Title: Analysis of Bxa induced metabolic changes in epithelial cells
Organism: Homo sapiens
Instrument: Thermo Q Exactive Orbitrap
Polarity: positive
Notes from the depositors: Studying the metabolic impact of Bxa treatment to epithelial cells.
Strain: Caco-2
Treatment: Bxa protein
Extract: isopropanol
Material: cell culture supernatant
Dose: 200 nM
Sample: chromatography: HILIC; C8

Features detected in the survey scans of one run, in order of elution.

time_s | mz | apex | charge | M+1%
456 | 86.096 | 1.6e5 | - | -
456 | 148.097 | 4.3e4 | - | -
456 | 152.071 | 1.3e5 | - | -
456 | 260.186 | 1.2e5 | 1 | 13
456 | 74.096 | 1.1e5 | - | -
456 | 431.918 | 4.0e4 | - | -
456 | 379.249 | 2.1e4 | 2 | 39
456 | 365.106 | 2.0e4 | 1 | 21
457 | 634.877 | 1.5e5 | - | -
457 | 118.123 | 5.6e4 | 1 | 10
457 | 546.354 | 4.6e4 | - | -
457 | 614.341 | 2.5e4 | 1 | 34
457 | 226.946 | 1.9e4 | - | -
457 | 130.159 | 1.8e4 | - | -
457 | 140.068 | 1.9e4 | - | -
457 | 134.060 | 1.8e4 | - | -
458 | 438.379 | 2.0e4 | - | -
458 | 702.864 | 1.0e5 | - | -
458 | 770.851 | 7.5e4 | - | -
458 | 232.917 | 4.7e4 | - | -
458 | 254.899 | 2.6e4 | - | -
458 | 436.880 | 2.5e4 | - | -
458 | 294.155 | 2.5e4 | - | -
458 | 526.432 | 2.1e4 | 1 | 41
458 | 171.084 | 1.4e5 | 1 | 7
458 | 152.071 | 1.4e5 | 1 | 8
458 | 164.930 | 8.7e4 | - | -
458 | 300.905 | 3.7e4 | - | -
458 | 322.887 | 3.3e4 | - | -
458 | 566.455 | 2.7e4 | 1 | 41
458 | 133.105 | 2.6e4 | - | -
458 | 482.406 | 2.4e4 | 1 | 29
458 | 83.060 | 2.2e4 | - | -
459 | 172.094 | 1.9e5 | 1 | 6
459 | 74.096 | 1.4e5 | 1 | 5
459 | 166.086 | 7.4e4 | - | -
459 | 146.980 | 2.9e4 | - | -
459 | 120.081 | 2.6e4 | - | -
459 | 142.948 | 4.2e4 | - | -
459 | 171.186 | 3.5e4 | - | -
459 | 544.339 | 3.1e4 | 1 | 32
459 | 152.071 | 1.1e5 | - | -
459 | 216.085 | 5.7e4 | - | -
459 | 164.128 | 2.1e4 | - | -
459 | 212.074 | 1.8e4 | - | -
460 | 316.321 | 1.1e5 | 1 | 21
460 | 174.938 | 9.9e4 | - | -
460 | 650.850 | 4.5e4 | - | -
460 | 262.180 | 4.0e4 | - | -
460 | 438.206 | 2.8e4 | 1 | 24
460 | 399.251 | 2.7e4 | - | -
460 | 718.838 | 2.6e4 | - | -
460 | 106.086 | 1.9e4 | - | -
460 | 786.825 | 1.9e4 | - | -
460 | 446.888 | 1.7e5 | 1 | 6
460 | 120.102 | 1.1e5 | - | -
460 | 514.876 | 8.1e4 | 1 | 10
460 | 582.863 | 5.6e4 | - | -
460 | 572.371 | 4.0e4 | 1 | 33
460 | 313.999 | 3.9e4 | - | -
460 | 247.129 | 3.4e4 | - | -
460 | 202.078 | 3.3e4 | - | -
460 | 300.004 | 2.6e4 | - | -
460 | 272.186 | 2.6e4 | - | -
460 | 734.812 | 1.8e4 | - | -
460 | 378.901 | 1.8e5 | 1 | 6
460 | 310.913 | 1.2e5 | - | -
460 | 530.849 | 7.2e4 | - | -
460 | 522.356 | 6.4e4 | 1 | 33
460 | 598.837 | 3.7e4 | - | -
460 | 666.824 | 2.9e4 | - | -
460 | 148.060 | 2.1e4 | - | -
461 | 394.875 | 1.9e5 | 1 | 5
461 | 462.862 | 1.5e5 | 1 | 7
461 | 203.081 | 1.1e5 | - | -
461 | 180.003 | 9.3e4 | - | -
461 | 106.951 | 6.9e4 | - | -
461 | 614.811 | 4.4e4 | - | -
461 | 180.904 | 3.9e4 | - | -
461 | 550.387 | 3.0e4 | 1 | 35
461 | 682.798 | 3.0e4 | - | -
461 | 100.112 | 2.8e4 | - | -
461 | 248.891 | 2.0e4 | - | -
461 | 326.887 | 1.7e5 | 1 | 4
461 | 478.836 | 1.5e5 | 1 | 7
461 | 546.823 | 6.4e4 | - | -
461 | 178.024 | 4.4e4 | - | -
461 | 630.785 | 4.0e4 | - | -
461 | 480.345 | 3.0e4 | 1 | 29
461 | 698.772 | 2.6e4 | - | -
461 | 329.973 | 2.3e4 | - | -
461 | 562.797 | 7.7e4 | - | -
461 | 196.878 | 5.0e4 | - | -
461 | 646.759 | 4.6e4 | - | -
461 | 564.796 | 2.4e4 | - | -
461 | 714.746 | 1.9e4 | - | -
462 | 494.810 | 1.9e5 | 1 | 6
462 | 578.771 | 1.0e5 | 1 | 9
462 | 568.340 | 3.3e4 | 1 | 32
462 | 664.731 | 2.8e4 | - | -
462 | 730.720 | 2.8e4 | - | -
462 | 662.733 | 6.1e4 | - | -
462 | 678.707 | 6.0e4 | - | -
462 | 746.694 | 3.2e4 | - | -
462 | 208.014 | 2.8e4 | - | -
462 | 201.089 | 2.7e4 | - | -
462 | 364.801 | 1.8e4 | - | -
462 | 594.745 | 1.1e5 | 1 | 9
462 | 193.998 | 6.8e4 | - | -
462 | 252.046 | 5.4e4 | 1 | 14
462 | 612.718 | 5.0e4 | - | -
462 | 694.681 | 4.7e4 | 1 | 11
462 | 680.705 | 3.2e4 | - | -
462 | 762.668 | 3.2e4 | - | -
462 | 278.870 | 2.7e4 | - | -
462 | 570.356 | 2.4e4 | 1 | 37
463 | 374.809 | 1.2e5 | - | -
463 | 542.732 | 1.1e5 | 1 | 8
463 | 610.719 | 8.9e4 | - | -
463 | 212.852 | 7.2e4 | - | -
463 | 626.693 | 3.3e4 | - | -
463 | 651.824 | 2.7e4 | - | -
463 | 778.642 | 2.4e4 | - | -
463 | 294.844 | 5.3e4 | - | -
463 | 683.772 | 4.1e4 | - | -
463 | 376.807 | 3.7e4 | - | -
463 | 751.759 | 2.6e4 | - | -
463 | 767.733 | 2.4e4 | - | -
463 | 685.770 | 2.2e4 | - | -
463 | 210.882 | 2.0e4 | - | -
463 | 515.849 | 1.8e5 | 1 | 9
463 | 447.862 | 1.7e5 | 1 | 8
463 | 599.811 | 1.0e5 | 1 | 10
463 | 531.823 | 9.0e4 | 1 | 9
463 | 583.837 | 8.5e4 | 1 | 11
463 | 615.785 | 5.7e4 | 1 | 11
463 | 567.863 | 4.4e4 | - | -
463 | 667.798 | 4.2e4 | 1 | 18
463 | 628.691 | 2.1e4 | - | -
464 | 499.876 | 1.3e5 | 1 | 10
464 | 646.289 | 5.6e4 | 1 | 34
464 | 672.864 | 4.1e4 | - | -
464 | 606.296 | 3.6e4 | 1 | 39
464 | 608.312 | 3.4e4 | - | -
464 | 604.876 | 2.9e4 | - | -
464 | 688.837 | 1.8e4 | - | -
464 | 769.732 | 1.7e4 | - | -
464 | 504.941 | 1.4e5 | 1 | 11
464 | 520.915 | 6.3e4 | - | -
464 | 588.902 | 6.1e4 | 1 | 11
464 | 656.890 | 3.9e4 | - | -
464 | 174.896 | 2.8e4 | - | -
464 | 151.951 | 2.2e4 | - | -
464 | 199.973 | 2.1e4 | - | -
465 | 415.914 | 1.5e5 | 1 | 8
465 | 436.953 | 1.5e5 | 1 | 10
465 | 510.006 | 3.5e4 | - | -
465 | 630.315 | 2.4e4 | 1 | 41
465 | 522.913 | 2.2e4 | - | -
465 | 593.968 | 2.1e4 | - | -
465 | 488.967 | 1.1e5 | 1 | 12
465 | 494.032 | 8.4e4 | 1 | 14
465 | 572.928 | 6.2e4 | 1 | 14
465 | 577.994 | 4.8e4 | 1 | 12
465 | 645.981 | 2.8e4 | - | -
465 | 719.342 | 2.7e4 | 1 | 42
465 | 661.955 | 2.5e4 | - | -
465 | 729.942 | 1.8e4 | - | -
465 | 640.916 | 2.8e4 | - | -
466 | 321.044 | 1.9e5 | 1 | 7
466 | 483.901 | 6.0e4 | 1 | 11
466 | 478.058 | 5.8e4 | 1 | 14
466 | 472.993 | 5.5e4 | 1 | 15
466 | 546.354 | 5.2e4 | 1 | 37
466 | 562.020 | 4.7e4 | 1 | 14
466 | 556.954 | 3.9e4 | - | -
466 | 630.007 | 2.5e4 | - | -
466 | 551.889 | 2.0e4 | - | -
466 | 582.296 | 1.2e5 | 1 | 29
466 | 247.991 | 9.1e4 | 1 | 7
466 | 399.940 | 5.9e4 | - | -
466 | 584.312 | 3.6e4 | 1 | 32
466 | 546.046 | 2.5e4 | - | -
466 | 315.979 | 1.4e5 | 1 | 7
466 | 389.031 | 8.1e4 | - | -
466 | 462.084 | 2.6e4 | - | -
466 | 467.927 | 2.4e4 | - | -
466 | 540.980 | 1.8e4 | - | -
467 | 644.273 | 5.4e4 | 1 | 32
467 | 265.923 | 4.6e4 | - | -
467 | 717.326 | 3.8e4 | 1 | 32
467 | 474.951 | 3.4e4 | - | -
467 | 305.070 | 3.3e4 | - | -
467 | 480.016 | 2.7e4 | - | -
467 | 417.872 | 2.4e4 | - | -
467 | 548.004 | 2.0e4 | - | -
467 | 490.925 | 2.0e4 | - | -
467 | 558.913 | 1.8e4 | - | -
467 | 544.339 | 1.5e5 | 1 | 26
467 | 333.911 | 8.9e4 | - | -
467 | 338.976 | 7.2e4 | - | -
467 | 406.964 | 6.2e4 | - | -
467 | 701.352 | 3.6e4 | 1 | 40
467 | 401.898 | 3.4e4 | - | -
467 | 349.885 | 2.0e4 | - | -
467 | 232.017 | 1.9e4 | - | -
467 | 340.974 | 1.8e4 | - | -
467 | 485.860 | 1.8e4 | - | -
467 | 323.002 | 1.7e5 | 1 | 7
467 | 390.990 | 8.6e4 | 1 | 11
467 | 249.949 | 6.7e4 | - | -
467 | 628.299 | 5.4e4 | 1 | 35
467 | 464.042 | 3.5e4 | - | -
467 | 458.977 | 3.3e4 | - | -
467 | 335.014 | 2.7e4 | - | -
467 | 542.939 | 2.1e4 | - | -
467 | 469.886 | 2.0e4 | - | -
467 | 532.030 | 1.9e4 | - | -
467 | 685.378 | 1.8e4 | - | -
468 | 307.028 | 1.3e5 | 1 | 7
468 | 317.937 | 1.3e5 | - | -
468 | 548.312 | 7.2e4 | 1 | 33
468 | 450.027 | 2.5e4 | - | -
468 | 448.069 | 2.3e4 | - | -
468 | 612.325 | 1.9e4 | - | -
468 | 297.058 | 1.3e5 | 1 | 11
468 | 308.986 | 8.0e4 | - | -
468 | 510.356 | 5.1e4 | 1 | 31
468 | 324.960 | 2.6e4 | - | -
468 | 392.948 | 2.4e4 | - | -
468 | 460.935 | 1.8e4 | - | -
468 | 194.102 | 1.9e5 | 1 | 7
468 | 176.092 | 1.3e5 | 1 | 8
468 | 232.058 | 1.2e5 | 1 | 7
468 | 293.012 | 8.9e4 | - | -
468 | 291.054 | 5.1e4 | - | -
468 | 376.974 | 4.6e4 | - | -
468 | 361.000 | 4.4e4 | - | -
468 | 385.924 | 2.7e4 | - | -
468 | 319.040 | 2.4e4 | - | -
468 | 212.842 | 2.2e4 | - | -
468 | 434.053 | 2.2e4 | - | -
468 | 687.336 | 2.0e4 | - | -
468 | 319.935 | 2.0e4 | - | -
468 | 444.961 | 1.9e4 | - | -
468 | 443.003 | 1.8e4 | - | -
469 | 301.963 | 1.1e5 | 1 | 7
469 | 375.016 | 7.2e4 | 1 | 10
469 | 320.076 | 6.5e4 | 1 | 13
469 | 233.975 | 4.5e4 | - | -
469 | 88.039 | 3.5e4 | - | -
469 | 437.207 | 2.4e4 | - | -
469 | 146.118 | 1.8e4 | - | -
469 | 196.868 | 5.0e4 | - | -
469 | 277.038 | 4.0e4 | - | -
469 | 359.042 | 2.8e4 | - | -
469 | 569.434 | 1.8e4 | - | -
469 | 345.026 | 1.8e4 | - | -
469 | 307.919 | 1.8e4 | - | -
469 | 323.893 | 1.8e4 | - | -
469 | 558.296 | 7.0e4 | 1 | 26
469 | 180.894 | 4.9e4 | - | -
469 | 285.989 | 4.4e4 | - | -
469 | 677.295 | 2.1e4 | 1 | 31
469 | 691.310 | 2.0e4 | - | -
469 | 218.001 | 1.9e4 | - | -
469 | 369.950 | 1.9e4 | - | -
470 | 152.071 | 8.0e4 | 1 | 9
470 | 164.128 | 5.0e4 | - | -
470 | 675.336 | 4.1e4 | 1 | 36
470 | 266.152 | 3.9e4 | - | -
470 | 188.068 | 3.8e4 | - | -
470 | 520.340 | 5.6e4 | 1 | 33
470 | 661.321 | 4.6e4 | 1 | 34
470 | 164.920 | 2.5e4 | - | -
470 | 542.323 | 1.9e4 | 1 | 38
470 | 255.098 | 1.1e5 | 1 | 11
470 | 150.112 | 8.8e4 | - | -
470 | 172.094 | 7.0e4 | - | -
470 | 123.055 | 4.7e4 | - | -
470 | 659.362 | 3.9e4 | 1 | 33
470 | 508.340 | 3.5e4 | 1 | 27
470 | 546.296 | 3.1e4 | - | -
470 | 645.347 | 2.4e4 | 1 | 39
471 | 156.042 | 3.5e4 | - | -
471 | 128.071 | 3.3e4 | - | -
471 | 378.901 | 2.3e4 | - | -
471 | 462.862 | 2.3e4 | - | -
471 | 310.913 | 2.0e4 | - | -
471 | 120.102 | 8.3e4 | - | -
471 | 618.257 | 5.6e4 | - | -
471 | 194.118 | 3.1e4 | - | -
471 | 146.980 | 3.0e4 | - | -
471 | 90.977 | 3.0e4 | - | -
471 | 104.107 | 2.5e4 | - | -
472 | 226.952 | 9.0e4 | - | -
472 | 602.284 | 1.6e5 | 1 | 29
472 | 629.352 | 5.4e4 | 1 | 31
472 | 645.326 | 4.1e4 | 1 | 26
472 | 670.271 | 2.8e4 | - | -
472 | 264.181 | 2.3e4 | - | -
472 | 294.155 | 1.9e4 | - | -
472 | 727.350 | 1.8e4 | 1 | 29
472 | 180.904 | 1.8e4 | - | -
472 | 586.310 | 1.8e5 | 1 | 25
472 | 654.297 | 3.8e4 | 1 | 42
472 | 697.339 | 3.6e4 | 1 | 27
472 | 345.005 | 2.5e4 | - | -
473 | 120.102 | 1.5e5 | - | -
473 | 148.097 | 1.2e5 | 1 | 6
473 | 532.280 | 8.1e4 | 1 | 29
473 | 359.021 | 4.8e4 | - | -
473 | 300.004 | 3.1e4 | - | -
473 | 374.995 | 2.9e4 | - | -
473 | 244.154 | 2.9e4 | - | -
473 | 584.294 | 2.6e4 | - | -
473 | 291.033 | 2.3e4 | - | -
473 | 353.955 | 1.8e4 | - | -
473 | 437.917 | 1.8e4 | - | -
473 | 301.942 | 9.8e4 | 1 | 7
473 | 360.958 | 2.6e4 | - | -
473 | 317.916 | 2.2e4 | - | -
473 | 421.943 | 1.9e4 | - | -
473 | 470.050 | 1.8e4 | - | -
473 | 516.307 | 9.2e4 | 1 | 24
473 | 576.015 | 3.9e4 | - | -
473 | 346.982 | 2.8e4 | - | -
473 | 480.959 | 2.5e4 | - | -
473 | 217.980 | 2.5e4 | - | -
473 | 412.972 | 2.5e4 | - | -
473 | 649.067 | 1.9e4 | - | -
474 | 165.967 | 1.9e5 | - | -
474 | 464.985 | 4.8e4 | - | -
474 | 508.377 | 4.5e4 | 1 | 28
474 | 160.108 | 3.2e4 | - | -
474 | 591.989 | 2.9e4 | - | -
474 | 532.973 | 2.0e4 | - | -
474 | 524.001 | 3.4e4 | - | -
475 | 396.998 | 5.5e4 | - | -
475 | 167.965 | 2.4e4 | - | -
475 | 520.280 | 2.2e4 | - | -
475 | 482.325 | 8.2e4 | 1 | 23
475 | 202.006 | 6.8e4 | - | -
475 | 454.077 | 2.9e4 | - | -
475 | 692.110 | 2.3e4 | - | -
475 | 344.984 | 1.9e5 | - | -
475 | 276.996 | 9.4e4 | 1 | 8
475 | 508.027 | 7.2e4 | 1 | 14
475 | 678.073 | 4.4e4 | 1 | 28
475 | 275.059 | 4.3e4 | - | -
475 | 504.307 | 3.0e4 | 1 | 26
475 | 497.119 | 2.7e4 | - | -
475 | 687.045 | 2.7e4 | - | -
475 | 499.056 | 2.0e4 | - | -
476 | 662.099 | 1.3e5 | 1 | 20
476 | 388.026 | 1.0e5 | - | -
476 | 619.057 | 8.1e4 | 1 | 17
476 | 483.082 | 8.1e4 | 1 | 15
476 | 594.112 | 7.5e4 | 1 | 21
476 | 567.044 | 4.5e4 | - | -
476 | 456.014 | 4.3e4 | - | -
476 | 335.106 | 2.6e4 | - | -
476 | 610.086 | 2.4e4 | - | -
476 | 632.591 | 2.2e4 | - | -
476 | 598.598 | 2.0e4 | - | -
476 | 620.119 | 1.9e4 | 2 | 60
476 | 721.115 | 1.8e4 | - | -
476 | 578.138 | 1.7e5 | 1 | 17
476 | 440.040 | 1.2e5 | 1 | 11
476 | 689.167 | 1.1e5 | 1 | 18
476 | 551.070 | 1.1e5 | 1 | 15
476 | 757.155 | 7.5e4 | 1 | 17
476 | 705.141 | 5.9e4 | 1 | 25
476 | 386.089 | 5.5e4 | 1 | 14
476 | 714.113 | 5.4e4 | 1 | 25
476 | 635.031 | 4.4e4 | 1 | 19
476 | 730.087 | 4.3e4 | 1 | 25
476 | 773.129 | 3.7e4 | 1 | 25
476 | 676.136 | 3.5e4 | 1 | 16
476 | 228.196 | 3.5e4 | - | -
476 | 402.063 | 3.5e4 | - | -
476 | 608.148 | 3.0e4 | - | -
476 | 654.112 | 2.3e4 | 2 | 61
476 | 590.610 | 2.1e4 | - | -
476 | 688.106 | 2.1e4 | 2 | 59
476 | 612.132 | 1.9e4 | - | -
476 | 719.178 | 1.7e4 | - | -
476 | 535.096 | 1.8e5 | 1 | 14
476 | 565.106 | 3.4e4 | - | -
477 | 84.911 | 3.9e4 | - | -
477 | 423.275 | 2.3e4 | 2 | 37
477 | 564.604 | 2.0e4 | - | -
477 | 603.083 | 1.2e5 | 1 | 16
477 | 381.024 | 1.0e5 | 1 | 8
477 | 492.053 | 1.0e5 | 1 | 15
477 | 435.057 | 8.2e4 | 1 | 16
477 | 389.974 | 3.4e4 | 1 | 20
477 | 782.100 | 2.8e4 | 1 | 23
477 | 457.039 | 2.6e4 | - | -
477 | 556.617 | 2.0e4 | - | -
